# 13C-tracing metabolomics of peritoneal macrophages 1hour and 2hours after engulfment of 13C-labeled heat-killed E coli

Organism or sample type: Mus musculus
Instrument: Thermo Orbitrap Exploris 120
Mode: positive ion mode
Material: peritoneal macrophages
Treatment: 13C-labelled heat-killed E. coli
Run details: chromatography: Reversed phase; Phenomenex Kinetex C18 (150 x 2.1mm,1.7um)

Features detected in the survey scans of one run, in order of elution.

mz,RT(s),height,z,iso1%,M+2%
523.246,148,1.1e5,1,34,-
573.408,148,1.1e5,2,66,-
414.321,148,6.3e4,-,-,-
454.374,149,1.7e5,-,-,-
190.135,149,1.6e5,-,-,-
496.340,149,1.3e5,1,33,-
551.395,149,1.2e5,2,60,-
459.329,149,6.3e4,-,-,-
102.128,149,1.2e6,-,-,-
363.251,149,5.5e4,-,-,-
529.382,149,2.1e5,2,47,-
110.522,149,1.0e5,-,-,-
410.348,149,6.8e4,-,-,-
420.885,149,5.4e4,-,-,-
359.126,150,8.2e4,-,-,-
366.321,150,5.2e4,-,-,-
518.322,150,5.1e4,-,-,-
463.131,150,2.8e5,1,27,16
284.331,150,2.2e5,-,-,-
485.113,150,1.9e5,1,29,21
327.251,150,1.6e5,1,21,-
480.157,150,1.5e5,1,32,-
337.144,150,1.3e5,-,-,-
228.232,150,1.2e5,-,-,-
305.269,150,1.1e5,-,-,-
322.295,150,9.9e4,-,-,-
445.120,150,9.3e4,-,-,-
531.860,150,6.9e4,-,-,-
175.098,150,6.8e4,-,-,-
371.101,150,6.5e4,-,-,-
383.101,150,5.0e4,-,-,-
507.369,150,2.3e5,2,57,-
509.847,150,7.8e4,2,75,-
102.128,150,1.2e6,-,-,-
646.456,150,6.6e4,2,90,-
485.356,151,3.4e5,2,52,-
283.224,151,1.4e5,-,-,-
487.834,151,1.3e5,2,46,-
602.430,151,1.0e5,2,70,-
624.442,151,8.0e4,2,97,-
465.820,151,1.6e5,2,63,-
464.314,151,4.9e4,-,-,-
463.343,151,4.3e5,2,44,-
361.177,151,1.4e5,-,-,-
189.127,151,7.6e4,-,-,-
438.342,151,5.5e4,-,-,-
482.369,151,5.3e4,-,-,-
526.395,151,5.2e4,-,-,-
582.894,151,4.5e4,-,-,-
399.272,151,6.5e4,-,-,-
348.287,151,5.1e4,-,-,-
772.526,152,4.2e5,-,-,-
441.330,152,2.9e5,2,46,-
443.807,152,1.8e5,2,50,-
558.403,152,1.5e5,2,68,-
580.416,152,1.2e5,2,73,-
730.539,152,9.9e4,-,-,-
510.392,152,8.7e4,-,-,-
864.626,152,6.7e4,-,-,-
326.305,152,5.3e4,-,-,-
378.321,152,2.0e5,1,21,-
536.390,152,1.5e5,1,32,-
110.522,152,1.1e5,-,-,-
83.394,152,6.9e4,-,-,-
560.881,152,6.9e4,2,53,-
385.379,152,6.2e4,-,-,-
285.334,152,5.8e4,-,-,-
421.794,152,1.2e5,2,41,-
820.599,152,1.1e5,1,55,-
538.868,152,6.1e4,-,-,-
774.532,153,5.5e4,-,-,-
439.303,153,2.7e5,1,23,-
776.575,153,1.7e5,1,53,-
514.377,153,1.7e5,2,52,-
794.508,153,1.4e5,1,56,-
732.547,153,3.4e5,1,40,-
251.047,153,6.9e4,-,-,-
492.364,154,1.6e5,2,62,-
737.503,154,5.2e4,-,-,-
569.364,154,5.0e4,-,-,-
688.521,154,5.4e5,1,37,8
254.248,154,1.0e5,-,-,-
693.476,154,8.0e4,-,-,-
576.466,154,1.7e5,1,34,-
110.522,154,1.2e5,-,-,-
522.356,154,7.7e4,1,36,-
201.127,154,5.9e4,-,-,-
599.445,154,5.6e4,-,-,-
644.495,155,8.2e5,1,37,7
202.135,155,3.0e5,1,12,-
773.529,155,2.0e5,-,-,-
649.450,155,1.1e5,1,35,-
409.293,155,9.6e4,-,-,-
387.311,155,6.9e4,-,-,-
429.261,155,6.1e4,-,-,-
801.553,155,7.2e4,1,50,-
533.403,155,5.0e4,-,-,-
600.469,155,1.1e6,1,34,7
605.424,155,1.5e5,1,34,-
398.233,155,5.8e4,-,-,-
66.719,155,5.2e4,-,-,-
172.115,156,1.7e5,-,-,-
415.043,156,7.6e4,-,-,-
556.442,156,1.3e6,1,34,6
353.121,156,2.9e5,1,12,17
561.397,156,2.1e5,1,32,-
536.892,156,1.0e5,-,-,-
336.326,156,5.5e4,-,-,-
417.041,156,4.6e4,-,-,-
517.371,156,2.7e5,1,27,-
407.277,156,1.1e5,-,-,-
742.651,156,9.0e4,-,-,-
402.321,156,8.5e4,-,-,-
569.230,156,5.5e4,-,-,-
376.319,156,5.2e4,-,-,-
553.256,157,8.5e5,1,39,6
576.332,157,4.3e5,1,36,-
599.312,157,3.8e5,1,34,-
574.317,157,1.2e5,-,-,-
110.522,157,1.1e5,-,-,-
516.855,157,6.0e4,2,77,-
427.246,157,5.3e4,-,-,-
562.317,157,5.2e4,-,-,-
473.345,157,5.3e5,1,24,-
661.349,157,7.7e4,-,-,-
352.898,157,7.5e4,-,-,-
226.951,157,9.1e5,-,-,-
430.914,157,9.0e4,-,-,-
175.097,157,7.4e4,-,-,-
193.108,157,4.6e4,-,-,-
424.363,157,1.3e6,1,27,-
280.264,157,1.0e6,-,-,-
429.319,157,7.9e5,1,24,-
162.907,157,3.3e5,-,-,-
407.337,157,1.1e5,-,-,-
494.841,157,8.7e4,2,60,-
263.237,157,5.9e4,-,-,-
498.901,157,5.2e4,-,-,-
213.142,158,7.6e5,-,-,-
184.889,158,1.5e5,-,-,-
470.351,158,1.3e5,2,62,-
114.128,158,1.1e5,-,-,-
112.520,158,9.2e4,-,-,-
472.828,158,6.8e4,-,-,-
380.337,158,8.2e5,1,21,-
385.293,158,6.2e5,1,22,-
363.311,158,2.4e5,1,21,-
113.071,158,1.3e6,-,-,-
99.056,158,1.3e6,-,-,-
128.118,158,9.7e5,1,6,-
126.103,158,8.9e5,1,7,-
87.092,158,7.8e5,-,-,-
153.114,158,6.5e5,1,10,-
97.076,158,6.4e5,-,-,-
101.071,158,6.3e5,-,-,-
112.087,158,6.2e5,-,-,-
111.092,158,5.4e5,-,-,-
167.129,158,4.0e5,-,-,-
163.098,158,3.9e5,1,11,-
140.082,158,3.7e5,-,-,-
123.079,158,3.6e5,-,-,-
336.311,158,3.2e5,1,21,-
165.113,158,3.1e5,-,-,-
122.071,158,3.1e5,-,-,-
155.129,158,2.8e5,-,-,-
138.103,158,2.7e5,-,-,-
136.087,158,2.4e5,-,-,-
99.092,158,2.1e5,-,-,-
113.108,158,2.0e5,-,-,-
169.145,158,2.0e5,-,-,-
140.118,158,1.9e5,-,-,-
192.124,158,1.8e5,-,-,-
179.129,158,1.7e5,-,-,-
194.140,158,1.7e5,-,-,-
152.118,158,1.6e5,-,-,-
114.103,158,1.5e5,-,-,-
95.061,158,1.5e5,-,-,-
181.145,158,1.5e5,-,-,-
115.050,158,1.4e5,-,-,-
179.093,158,1.3e5,-,-,-
154.134,158,1.3e5,-,-,-
180.124,158,1.3e5,-,-,-
74.060,158,1.2e5,-,-,-
178.109,158,1.2e5,-,-,-
98.072,158,1.2e5,-,-,-
208.156,158,1.2e5,-,-,-
190.109,158,1.2e5,-,-,-
206.140,158,1.1e5,-,-,-
142.098,158,1.1e5,-,-,-
125.107,158,1.1e5,-,-,-
139.098,158,1.1e5,-,-,-
167.093,158,9.3e4,-,-,-
101.108,158,9.1e4,-,-,-
137.082,158,8.4e4,-,-,-
202.109,158,8.0e4,-,-,-
193.145,158,8.0e4,-,-,-
142.134,158,7.7e4,-,-,-
96.068,158,7.1e4,-,-,-
119.082,158,6.0e4,-,-,-
135.079,158,6.0e4,-,-,-
221.151,158,5.9e4,-,-,-
70.065,158,5.8e4,-,-,-
121.064,158,5.6e4,-,-,-
139.123,158,5.5e4,-,-,-
189.113,158,5.4e4,-,-,-
219.135,158,5.4e4,-,-,-
218.140,158,5.4e4,-,-,-
164.043,158,5.2e4,-,-,-
156.150,158,5.1e4,-,-,-
182.140,158,4.9e4,-,-,-
207.160,158,4.8e4,-,-,-
110.071,158,7.2e5,-,-,-
151.098,158,4.0e5,1,8,-
341.266,158,3.8e5,1,19,-
101.035,158,3.6e5,-,-,-
319.284,158,1.8e5,-,-,-
550.629,158,1.7e5,-,-,-
311.164,158,1.7e5,-,-,-
129.066,158,1.3e5,-,-,-
196.156,158,1.2e5,-,-,-
131.082,158,1.1e5,-,-,-
103.087,158,1.1e5,-,-,-
448.337,158,9.5e4,2,48,-
311.126,158,8.5e4,-,-,-
76.039,158,6.7e4,-,-,-
170.092,158,6.4e4,-,-,-
242.848,158,6.2e4,-,-,-
200.093,158,5.7e4,-,-,-
231.135,158,5.3e4,-,-,-
134.071,158,4.9e4,-,-,-
108.068,158,4.5e4,-,-,-
90.977,159,6.2e5,-,-,-
374.303,159,8.4e4,-,-,-
450.815,159,7.7e4,-,-,-
352.321,159,5.7e4,-,-,-
298.882,159,4.9e4,-,-,-
70.048,159,4.6e4,-,-,-
333.146,159,4.5e4,-,-,-
281.267,159,2.1e5,-,-,-
738.637,159,4.8e4,-,-,-
320.864,160,6.1e4,-,-,-
496.340,160,9.3e5,1,24,5
518.322,160,3.3e5,1,29,-
297.240,160,2.5e5,1,16,-
110.522,160,1.3e5,-,-,-
300.290,160,7.1e4,-,-,-
740.644,160,9.3e4,-,-,-
746.563,160,5.1e4,-,-,-
309.326,161,5.6e4,-,-,-
402.321,161,4.9e4,-,-,-
407.277,161,6.9e4,-,-,-
702.536,161,7.3e4,-,-,-
830.570,161,4.8e4,-,-,-
99.056,162,7.7e5,-,-,-
658.510,162,7.5e4,1,45,-
175.098,162,7.0e4,-,-,-
526.432,163,1.3e5,-,-,-
570.458,163,1.1e5,-,-,-
614.484,163,9.9e4,1,36,-
481.314,163,7.0e4,-,-,-
739.641,163,6.1e4,-,-,-
587.424,163,4.7e4,2,80,-
112.520,163,9.0e4,-,-,-
181.988,163,6.1e4,-,-,-
384.158,163,4.5e4,-,-,-
343.131,163,4.6e5,1,19,-
411.119,163,1.1e5,-,-,-
401.090,163,7.6e4,-,-,-
565.411,163,6.6e4,2,74,-
543.398,164,9.3e4,2,50,-
738.544,164,6.8e4,-,-,-
482.405,164,1.7e5,-,-,-
438.379,164,1.4e5,-,-,-
823.641,164,5.0e4,-,-,-
394.353,164,1.4e5,-,-,-
99.056,164,8.6e5,1,4,-
140.082,164,2.9e5,-,-,-
101.035,164,2.6e5,-,-,-
123.079,164,2.3e5,-,-,-
521.385,164,1.0e5,2,50,-
125.071,164,8.4e4,-,-,-
84.064,164,4.6e4,-,-,-
87.092,165,7.3e5,-,-,-
482.324,165,1.2e5,-,-,-
443.334,165,9.4e4,-,-,-
757.557,165,9.3e4,1,29,-
175.098,165,8.0e4,-,-,-
523.862,165,4.9e4,2,90,-
731.542,165,4.6e4,-,-,-
741.527,165,1.4e5,-,-,-
425.288,165,6.1e4,-,-,-
89.008,165,4.7e4,-,-,-
544.338,165,2.0e5,1,27,-
420.332,165,6.1e4,-,-,-
165.991,165,5.8e4,-,-,-
501.849,165,5.8e4,-,-,-
522.356,166,4.8e5,1,31,-
714.214,166,1.3e5,1,61,-
499.372,166,1.1e5,2,77,-
226.012,166,1.0e5,-,-,-
756.554,166,2.1e5,-,-,-
113.017,166,2.1e5,-,-,-
112.520,166,1.1e5,-,-,-
477.358,166,1.1e5,2,66,-
479.836,166,5.7e4,-,-,-
554.176,166,6.3e5,1,39,27
559.132,166,2.2e5,1,42,33
371.101,166,2.0e5,-,-,-
537.150,166,7.0e4,-,-,-
531.274,166,7.0e4,-,-,-
110.522,167,2.1e5,-,-,-
698.521,167,1.1e5,1,45,-
238.907,167,5.4e4,-,-,-
361.234,167,1.3e5,-,-,-
383.216,167,9.6e4,-,-,-
455.345,167,6.2e4,-,-,-
88.509,167,5.2e4,-,-,-
130.522,167,4.6e4,-,-,-
118.528,167,5.4e4,-,-,-
99.056,167,8.5e5,-,-,-
87.092,167,7.5e5,-,-,-
388.394,167,2.6e5,-,-,-
107.061,167,9.4e4,-,-,-
119.082,167,7.2e4,-,-,-
182.962,167,6.9e4,-,-,-
130.134,167,5.4e4,-,-,-
84.064,167,4.9e4,-,-,-
766.574,167,4.8e4,-,-,-
224.992,167,4.7e4,-,-,-
740.523,168,3.0e5,-,-,-
762.505,168,9.9e4,-,-,-
447.347,168,5.5e4,-,-,-
686.201,168,5.4e4,-,-,-
178.991,168,5.3e4,-,-,-
184.986,168,1.1e6,-,-,-
703.476,168,1.6e5,1,45,-
399.308,168,9.6e4,-,-,-
469.329,168,5.8e4,-,-,-
183.124,168,5.2e4,-,-,-
209.103,168,4.7e4,-,-,-
209.946,168,4.6e4,-,-,-
139.988,168,3.4e5,-,-,-
684.203,168,1.2e5,-,-,-
304.894,168,8.8e4,-,-,-
389.397,168,8.4e4,-,-,-
112.018,168,1.2e6,-,-,-
130.098,168,5.0e4,-,-,-
282.910,168,4.7e4,-,-,-
100.510,169,1.4e5,-,-,-
297.290,169,1.4e5,-,-,-
112.520,169,1.3e5,-,-,-
521.385,169,5.9e4,-,-,-
180.990,169,5.3e4,-,-,-
186.981,169,4.0e5,-,-,-
355.282,169,1.2e5,-,-,-
350.326,169,1.1e5,-,-,-
333.300,169,7.0e4,-,-,-
99.014,169,4.7e4,-,-,-
109.023,169,1.5e5,-,-,-
166.134,169,8.8e4,-,-,-
685.204,169,7.3e4,-,-,-
499.372,170,7.7e4,2,59,-
132.035,170,7.3e4,-,-,-
114.017,170,4.7e4,-,-,-
552.403,170,6.2e4,-,-,-
209.013,170,8.4e4,-,-,-
111.522,170,2.7e5,-,-,-
477.358,170,1.0e5,2,53,-
306.895,170,6.4e4,-,-,-
479.836,170,4.5e4,-,-,-
175.098,171,8.8e4,-,-,-
594.432,171,6.6e4,-,-,-
112.087,171,5.4e5,-,-,-
111.092,171,4.9e5,-,-,-
265.253,171,9.1e4,-,-,-
455.345,171,8.5e4,2,54,-
185.989,171,6.5e4,-,-,-
457.823,171,5.6e4,-,-,-
141.983,171,1.3e5,-,-,-
91.505,171,1.0e5,-,-,-
112.018,172,1.2e6,-,-,-
716.212,172,6.1e4,-,-,-
572.419,172,6.0e4,2,66,-
792.492,172,4.7e4,-,-,-
767.542,172,6.7e4,-,-,-
126.103,173,7.7e5,1,8,-
748.528,173,5.3e5,1,49,-
207.018,173,1.9e5,-,-,-
112.520,173,1.1e5,-,-,-
550.406,173,8.1e4,2,59,-
771.514,173,7.9e4,-,-,-
804.605,173,5.8e4,-,-,-
183.124,173,5.4e4,-,-,-
383.367,174,2.2e5,1,32,-
766.539,174,1.4e5,-,-,-
528.392,174,5.7e4,2,76,-
282.288,174,4.7e4,-,-,-
282.289,174,4.9e4,-,-,-
282.271,174,4.9e4,-,-,-
142.991,174,4.5e4,-,-,-
